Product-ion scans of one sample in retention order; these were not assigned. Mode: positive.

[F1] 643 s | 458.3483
81.0700(5)
85.1014(24)
87.0442(5)
89.0598(83)
91.0543(5)
93.0700(10)
119.0858(4)
121.0649(82)
133.0861(68)
135.0805(6)
147.0806(11)
149.0963(5)
165.0913(55)
177.1126(10)
209.1174(21)
227.1273(6)
247.2059(19)
291.2317(24)
315.1805(100)
440.4278(5)
441.3217(26)
447.3462(5)

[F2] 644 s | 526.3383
81.0701(11)
99.0805(17)
139.0755(5)
151.1119(4)
179.1068(6)
185.1174(100)
233.1902(14)
243.1745(7)
253.1432(5)
261.1850(14)
279.1954(6)
289.1797(9)
307.1902(9)
395.2795(4)
423.2745(81)
509.3113(24)

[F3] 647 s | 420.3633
129.0183(25)
139.0027(5)
157.0134(14)
185.0810(17)
213.0759(2)
217.0346(4)
259.1541(5)
273.0969(1)
420.3630(100)

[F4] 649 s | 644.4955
85.1014(16)
87.0443(8)
89.0599(100)
97.1014(4)
117.0912(9)
133.0861(55)
177.1125(18)
257.2477(7)
301.2738(4)

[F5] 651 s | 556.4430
85.1014(17)
87.0443(5)
89.0599(100)
117.0912(6)
133.0861(55)
177.1125(18)
257.2478(7)
301.2738(4)
371.2284(5)
539.4162(8)

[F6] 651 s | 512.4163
85.1013(18)
87.0442(4)
89.0598(100)
97.1012(4)
117.0910(5)
133.0860(54)
177.1123(16)
257.2475(7)
327.2014(7)
495.3895(10)

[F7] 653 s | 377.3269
85.1014(39)
89.0599(100)
107.0706(6)
111.1171(4)
133.0861(49)
151.0969(8)
177.1125(10)
195.1231(50)

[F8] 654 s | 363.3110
85.1014(17)
89.0599(100)
107.0705(5)
133.0861(34)
151.0967(5)
177.1124(6)
195.1230(17)
363.3158(5)

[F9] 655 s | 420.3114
83.0857(6)
153.1277(14)
159.1171(22)
183.1172(7)
187.1120(35)
199.1120(100)
201.1277(4)
227.1434(6)
325.2529(8)
335.2371(9)
353.2482(38)
371.2588(41)

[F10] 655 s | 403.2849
83.0858(6)
129.0183(8)
153.1276(9)
159.1171(27)
183.1172(8)
185.0815(5)
187.1120(38)
199.1120(100)
227.1433(5)
257.1541(5)
325.2525(6)
335.2373(7)
353.2482(23)
371.2591(12)

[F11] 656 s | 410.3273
81.0701(13)
123.1169(100)

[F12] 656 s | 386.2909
81.0701(5)
84.0446(34)
95.0857(5)
98.0602(24)
116.0708(56)
135.1170(7)
144.0658(100)
158.0815(30)
159.0656(6)
176.0920(63)
305.2113(6)
337.2381(13)
345.2251(6)

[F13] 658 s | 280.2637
81.0702(89)
83.0858(53)
93.0700(23)
95.0856(100)
97.0651(16)
97.1013(46)
100.0759(19)
107.0857(27)
109.1014(73)
114.0916(19)
121.1013(31)
123.1170(36)
133.1014(28)
135.1170(26)
137.1326(16)
147.1172(25)
149.1328(25)
161.1326(20)
163.1483(22)
245.2267(68)
263.2371(93)
280.2621(70)

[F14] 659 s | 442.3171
81.0701(8)
83.0858(6)
85.1014(10)
87.0443(6)
93.0703(7)
95.0856(12)
107.0858(5)
109.1015(11)
117.0548(100)
121.0650(14)
121.1014(6)
123.1169(10)
133.1017(5)
135.0807(7)
135.1175(7)
149.0967(5)
149.1333(5)
159.1171(5)
165.0914(15)
291.2329(6)
299.1491(15)
361.2751(5)

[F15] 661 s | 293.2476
81.0701(13)
95.0855(5)
123.1170(100)

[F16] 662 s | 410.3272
81.0701(11)
95.0856(4)
123.1169(100)
139.1119(5)
343.2638(6)
361.2744(6)

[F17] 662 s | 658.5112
85.1014(16)
87.0442(8)
89.0599(100)
97.1013(5)
117.0911(8)
133.0861(56)
177.1124(17)
271.2632(5)

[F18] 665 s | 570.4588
85.1014(16)
87.0442(5)
89.0599(100)
117.0912(5)
133.0861(59)
177.1124(20)
227.2011(6)
271.2638(7)
371.2283(7)
553.4324(9)

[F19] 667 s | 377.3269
85.1014(16)
89.0599(100)
107.0704(6)
133.0861(37)
151.0967(6)
177.1124(8)
195.1230(23)

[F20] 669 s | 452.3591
85.1014(12)
89.0599(19)
103.0755(6)
117.0548(100)
133.0861(10)
143.1070(4)
161.0810(8)
267.1444(8)

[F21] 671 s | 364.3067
85.1014(5)
87.0443(5)
103.0755(7)
107.0704(5)
117.0548(100)
119.0704(5)
179.0917(21)
323.2408(5)
347.2798(4)

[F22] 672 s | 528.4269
81.0700(9)
83.0858(25)
95.0857(13)
97.1017(9)
109.1015(14)
111.0806(9)
123.1171(16)
135.1172(7)
137.1330(9)
143.1069(7)
149.1323(9)
305.2836(13)
387.3630(36)
397.3467(19)
405.3733(20)
415.3577(97)
433.3683(100)
443.3528(18)
447.3887(17)
461.3647(11)
465.3941(26)
475.3822(7)

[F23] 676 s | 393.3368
81.0701(23)
83.0858(100)
85.1013(5)
95.0857(33)
97.1013(15)
109.1013(33)
111.1170(10)
123.1169(85)
135.1168(6)
137.1326(55)
151.1481(12)
165.1642(5)
221.2264(9)
239.2368(19)
263.2731(6)
267.2314(4)
319.3352(11)
347.3310(9)
393.3368(31)

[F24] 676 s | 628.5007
83.0857(5)
85.1014(17)
87.0442(7)
89.0598(100)
97.1013(6)
117.0911(7)
133.0860(56)
177.1123(19)
285.2788(7)
611.4734(6)

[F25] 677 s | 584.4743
83.0857(4)
85.1014(17)
87.0442(5)
89.0598(100)
97.1013(5)
117.0911(6)
133.0860(54)
177.1123(17)
285.2788(6)
371.2281(5)
567.4476(7)

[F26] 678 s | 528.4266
81.0701(5)
83.0858(15)
95.0857(10)
97.1012(8)
109.1013(10)
121.1013(7)
123.1171(10)
133.1013(6)
135.1168(6)
149.1326(7)
151.1119(8)
245.2271(7)
249.2218(10)
263.2372(8)
289.2535(7)
305.2845(9)
387.3629(36)
397.3477(16)
405.3735(17)
415.3575(91)
433.3683(100)
465.3946(27)

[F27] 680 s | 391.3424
85.1014(17)
89.0598(100)
107.0704(6)
133.0860(35)
151.0967(5)
177.1124(6)
195.1229(18)
391.3398(4)

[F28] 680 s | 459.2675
291.0780(51)
332.2668(8)
347.1412(52)
364.2927(7)
382.3025(6)
403.2039(100)
410.2991(5)

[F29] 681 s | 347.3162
85.1014(16)
89.0599(100)
107.0704(5)
133.0861(17)
151.0967(28)

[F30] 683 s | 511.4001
81.0701(16)
83.0858(17)
95.0857(20)
97.1013(13)
109.1012(30)
123.1169(100)
133.1016(10)
151.1120(67)
183.1381(52)
191.1434(22)
239.2374(16)
267.2317(14)
277.2901(12)
289.2534(12)
305.2836(21)
387.3627(35)
397.3482(21)
405.3730(17)
415.3577(85)
433.3680(81)
443.3522(15)
465.3953(11)

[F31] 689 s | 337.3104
81.0701(43)
83.0858(77)
85.1013(21)
95.0857(100)
97.1014(34)
109.1013(85)
111.1169(16)
121.1013(10)
123.1170(55)
135.1171(12)
137.1328(37)
149.1330(10)
151.1484(71)
165.1640(28)
179.1795(12)
193.1958(9)
221.2270(10)
235.2424(16)
287.2732(16)
291.3048(30)
319.3001(20)
337.3090(17)

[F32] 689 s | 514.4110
83.0858(17)
85.0650(4)
99.0805(9)
113.0597(5)
121.1012(4)
129.0911(5)
135.1169(10)
137.1326(8)
151.1122(6)
175.1484(16)
193.1589(54)
211.1697(7)
221.1540(42)
227.1647(5)
239.1642(9)
257.1752(13)
355.2484(100)

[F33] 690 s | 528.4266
81.0701(13)
83.0858(52)
95.0856(19)
97.1013(20)
109.1013(23)
111.1170(12)
123.1170(39)
151.1119(19)
183.1381(19)
191.1432(14)
219.1384(29)
223.1326(17)
237.2582(14)
387.3634(22)
401.3415(28)
415.3579(79)
419.3520(16)
433.3681(100)
443.3542(26)
451.3782(17)
461.3648(32)
465.3961(24)

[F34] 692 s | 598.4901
83.0857(5)
85.1014(18)
87.0442(5)
89.0598(100)
97.1013(6)
117.0911(6)
133.0861(57)
177.1124(20)
299.2943(6)
371.2283(5)
447.3468(4)
581.4631(6)

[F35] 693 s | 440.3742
83.0857(97)
95.0856(44)
97.1013(49)
109.1013(53)
111.1170(54)
113.0598(28)
121.1013(21)
123.1170(44)
135.1170(23)
137.1326(31)
193.1588(27)
193.1954(20)
219.2110(21)
221.1539(22)
221.2268(25)
235.2422(51)
263.2370(22)
345.3152(27)
355.2999(27)
363.3263(48)
373.3105(100)
391.3211(46)

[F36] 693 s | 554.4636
83.0857(5)
85.1014(19)
87.0442(4)
89.0598(100)
97.1013(7)
117.0911(5)
133.0860(58)
177.1124(17)
299.2944(5)
327.2014(8)
537.4367(10)

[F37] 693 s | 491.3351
291.1567(100)
491.3343(49)

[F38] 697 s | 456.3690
109.1013(6)
151.1120(10)
211.1332(100)
393.3370(31)

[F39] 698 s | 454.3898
81.0703(19)
83.0858(100)
95.0856(31)
97.1013(25)
109.1014(37)
111.1169(23)
121.1014(13)
123.1169(51)
135.1171(19)
137.1327(35)
143.1068(18)
193.1589(23)
221.1896(16)
233.2262(13)
279.2321(16)
331.3365(12)
359.3316(51)
369.3144(12)
372.1668(40)
377.3418(34)
387.3267(70)
405.3366(99)

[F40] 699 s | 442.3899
81.0701(10)
83.0858(31)
85.1014(9)
95.0856(26)
97.1013(13)
109.1013(23)
111.1169(8)
123.1169(18)
125.1326(5)
137.1326(14)
144.0658(6)
151.1484(35)
165.1640(12)
179.1797(8)
193.1953(5)
197.1538(5)
263.2734(10)
319.3361(17)
347.3314(26)
365.3420(100)
375.3262(11)
411.3474(13)

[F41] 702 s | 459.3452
75.9981(43)
80.0228(53)
81.0703(63)
95.0856(100)
97.1023(46)
109.1014(74)
121.9571(45)
213.1373(65)
433.1349(58)
441.4280(57)

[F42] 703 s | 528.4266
83.0858(32)
95.0855(14)
109.1015(37)
113.0597(16)
121.1013(13)
123.1167(22)
135.1170(14)
137.0964(15)
137.1328(13)
151.1124(22)
169.1230(15)
175.1485(16)
183.1385(13)
193.1589(59)
221.1538(39)
261.1855(14)
355.2485(100)
373.3474(18)
401.3421(39)
419.3525(29)
433.3680(15)
451.3789(19)

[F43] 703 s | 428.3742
83.0857(28)
109.1013(5)
111.0805(5)
113.0597(16)
119.0856(4)
121.1012(10)
123.1169(6)
129.0910(33)
133.1012(7)
135.1169(21)
137.0963(5)
137.1326(19)
151.1119(13)
175.1483(32)
193.1588(100)
211.1694(18)
221.1539(49)
239.1643(5)
257.1748(26)
283.2630(7)
365.3418(4)
411.3472(4)

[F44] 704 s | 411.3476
83.0858(32)
109.1014(7)
111.0805(6)
113.0598(19)
119.0857(6)
121.1014(11)
123.1170(7)
129.0911(34)
133.1013(10)
135.1169(23)
137.0964(7)
137.1326(20)
151.1120(13)
165.1640(4)
175.1484(37)
193.1590(100)
203.1436(4)
211.1696(13)
221.1540(44)
257.1749(11)
283.2633(5)

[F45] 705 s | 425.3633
81.0701(22)
83.0857(35)
85.1014(24)
95.0856(67)
97.1013(21)
109.1013(40)
111.1170(12)
123.1169(36)
137.1326(31)
151.1483(100)
165.1640(13)
197.1537(9)
221.2267(14)
235.2422(13)
249.2581(9)
263.2733(20)
319.3362(26)
329.3206(14)
347.3313(45)
365.3419(97)
375.3263(31)
393.3370(21)

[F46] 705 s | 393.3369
81.0701(37)
83.0858(45)
85.1014(27)
95.0857(98)
97.1013(26)
109.1014(54)
111.1169(14)
123.1170(42)
137.1326(34)
151.1484(100)
165.1640(14)
179.1800(10)
221.2268(11)
235.2422(12)
249.2580(12)
263.2730(19)
319.3358(21)
329.3208(15)
347.3317(41)
365.3419(21)
375.3265(12)
393.3374(43)

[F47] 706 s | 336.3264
81.0701(85)
83.0857(54)
89.0597(16)
93.0700(19)
95.0856(90)
97.1014(46)
107.0854(22)
109.1015(60)
111.1168(19)
121.1013(34)
123.1170(37)
129.0186(26)
133.1014(24)
135.1170(32)
137.1325(17)
147.1168(18)
149.1328(19)
175.1481(21)
185.0809(20)
301.2890(39)
319.2998(100)
336.3268(30)

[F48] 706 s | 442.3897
81.0701(11)
83.0857(21)
85.1013(14)
95.0856(37)
97.1012(12)
109.1012(20)
111.1169(8)
123.1169(22)
137.1326(21)
151.1483(67)
165.1639(8)
221.2266(8)
235.2421(7)
249.2577(6)
263.2733(12)
319.3358(17)
329.3203(8)
347.3312(31)
365.3418(100)
375.3260(28)
393.3367(47)
411.3469(10)

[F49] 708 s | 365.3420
81.0701(35)
83.0857(50)
85.1013(9)
95.0856(51)
97.1013(19)
107.0852(5)
109.1013(38)
111.1169(9)
121.1013(5)
123.1169(100)
135.1170(9)
137.1326(79)
149.1325(6)
151.1484(32)
165.1643(8)
221.2266(7)
235.2431(5)
239.2367(8)
263.2733(10)
319.3362(19)
329.3194(6)
347.3311(12)

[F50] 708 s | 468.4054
81.0702(17)
83.0858(93)
85.1015(8)
95.0856(20)
97.1013(14)
109.1014(22)
111.1168(10)
123.1169(64)
137.1327(51)
143.1067(11)
151.1483(19)
239.2374(26)
263.2728(10)
267.2320(35)
319.3363(47)
329.3189(9)
347.3312(46)
365.3417(100)
375.3268(34)
393.3373(18)
411.3478(36)
425.3648(10)

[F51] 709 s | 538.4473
109.1014(19)
119.0856(48)
121.1013(99)
123.0806(97)
133.1014(22)
137.1326(36)
161.1327(86)
179.1431(26)
207.1382(47)
239.2371(26)
267.2328(21)
305.2841(24)
411.3639(20)
425.3776(26)
429.3737(46)
443.3890(29)
447.3890(26)
453.3737(38)
461.4001(57)
471.3837(100)
489.3943(56)
521.4209(20)

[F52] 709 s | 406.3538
81.0701(5)
83.0858(7)
85.1013(4)
87.0443(7)
95.0856(6)
103.0755(6)
107.0706(6)
109.1013(6)
117.0547(100)
119.0705(5)
123.1169(21)
137.1326(15)
179.0916(20)
319.3366(7)
365.2887(5)
406.3494(71)

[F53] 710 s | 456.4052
81.0701(17)
83.0858(100)
95.0857(17)
97.1013(16)
109.1015(23)
111.1173(14)
123.1170(59)
137.1326(43)
143.1071(14)
151.1492(12)
211.1334(15)
239.2378(27)
267.2323(34)
319.3359(35)
347.3313(49)
365.3422(89)
375.3259(22)
379.3595(12)
393.3379(20)
407.3482(11)
411.3472(44)
425.3645(15)

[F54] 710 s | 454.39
81.0701(13)
83.0857(31)
95.0856(27)
97.1012(16)
109.1014(33)
121.1013(17)
123.1169(22)
137.1328(17)
147.1171(25)
165.1276(21)
191.1431(17)
221.1903(18)
235.2420(17)
249.2581(16)
277.2525(30)
359.3315(47)
369.3159(39)
372.1664(33)
377.3415(23)
387.3261(100)
405.3371(71)
413.2663(41)

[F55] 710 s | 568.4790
83.0858(6)
85.1014(15)
87.0443(4)
89.0599(100)
97.1013(8)
111.1168(4)
133.0861(60)
177.1125(20)
313.3099(7)
327.2012(11)
447.3450(4)
551.4521(9)

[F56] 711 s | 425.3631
81.0701(10)
83.0857(100)
95.0856(14)
97.1013(14)
109.1013(16)
111.1169(8)
123.1169(64)
137.1327(46)
143.1068(11)
151.1484(5)
165.1640(4)
221.2267(9)
239.2372(25)
263.2736(5)
267.2320(26)
319.3361(23)
329.3206(6)
347.3315(30)
365.3420(27)
375.3264(12)
411.3474(5)

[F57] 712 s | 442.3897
81.0701(8)
83.0857(100)
95.0856(13)
97.1013(13)
109.1013(16)
111.1169(9)
123.1169(65)
137.1326(46)
143.1068(15)
151.1483(5)
165.1640(5)
221.2267(9)
239.2372(27)
263.2733(6)
267.2319(35)
319.3360(30)
329.3204(8)
347.3314(42)
365.3420(58)
375.3262(21)
411.3473(24)
425.3631(6)

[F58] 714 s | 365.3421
81.0701(58)
83.0858(72)
85.1013(26)
95.0857(78)
97.1013(53)
107.0858(30)
109.1013(81)
111.1169(34)
121.1012(32)
123.1169(100)
133.1008(17)
135.1169(36)
137.1325(87)
147.1171(19)
149.1329(29)
151.1487(20)
161.1326(21)
163.1479(22)
165.1275(18)
315.3041(20)
329.3206(36)
347.3312(31)

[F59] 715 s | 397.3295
135.1172(1)
147.9252(1)
352.3576(5)
379.3144(5)
397.3276(100)

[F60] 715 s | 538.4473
95.0856(22)
119.0857(49)
121.1013(99)
123.0806(99)
123.1169(20)
137.1327(34)
161.1327(85)
165.1279(21)
179.1433(26)
207.1384(51)
239.2370(28)
267.2321(27)
305.2839(25)
411.3648(19)
425.3789(26)
429.3736(53)
447.3905(21)
453.3733(43)
461.3996(58)
471.3837(100)
489.3948(68)
521.4211(22)

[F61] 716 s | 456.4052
81.0701(22)
83.0858(53)
85.1013(14)
95.0857(47)
97.1014(28)
109.1013(34)
111.1172(14)
123.1170(31)
137.1329(24)
151.1482(54)
165.1642(15)
211.1336(24)
333.3510(26)
347.3314(32)
361.3472(31)
365.3429(16)
371.1627(15)
379.3585(100)
389.3430(13)
407.3537(13)
425.3621(16)
447.3452(8)

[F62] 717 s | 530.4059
81.0702(16)
83.0858(6)
87.0442(25)
90.9768(6)
97.1012(4)
99.0806(69)
105.0549(5)
109.1012(5)
111.1170(5)
149.1331(5)
173.1175(10)
185.1174(21)
203.1290(4)
247.2434(8)
265.2535(14)
283.2631(8)
301.2888(5)
361.3108(6)
389.3057(10)
409.3318(14)
449.3272(5)
513.3792(100)

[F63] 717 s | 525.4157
81.0702(13)
83.0858(24)
95.0857(20)
97.1012(11)
109.1014(24)
123.1170(100)
133.1012(13)
151.1121(64)
183.1383(51)
191.1434(24)
239.2374(10)
267.2313(12)
305.2834(16)
323.2951(10)
387.3625(28)
397.3471(16)
405.3723(18)
415.3574(82)
433.3690(71)
443.3504(9)
447.3849(9)
465.3936(13)

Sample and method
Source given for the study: environmental samples
Mass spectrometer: Q Exactive
Setting: coral reef, Moorea
Extract: solid-phase extraction (PPL)
Material: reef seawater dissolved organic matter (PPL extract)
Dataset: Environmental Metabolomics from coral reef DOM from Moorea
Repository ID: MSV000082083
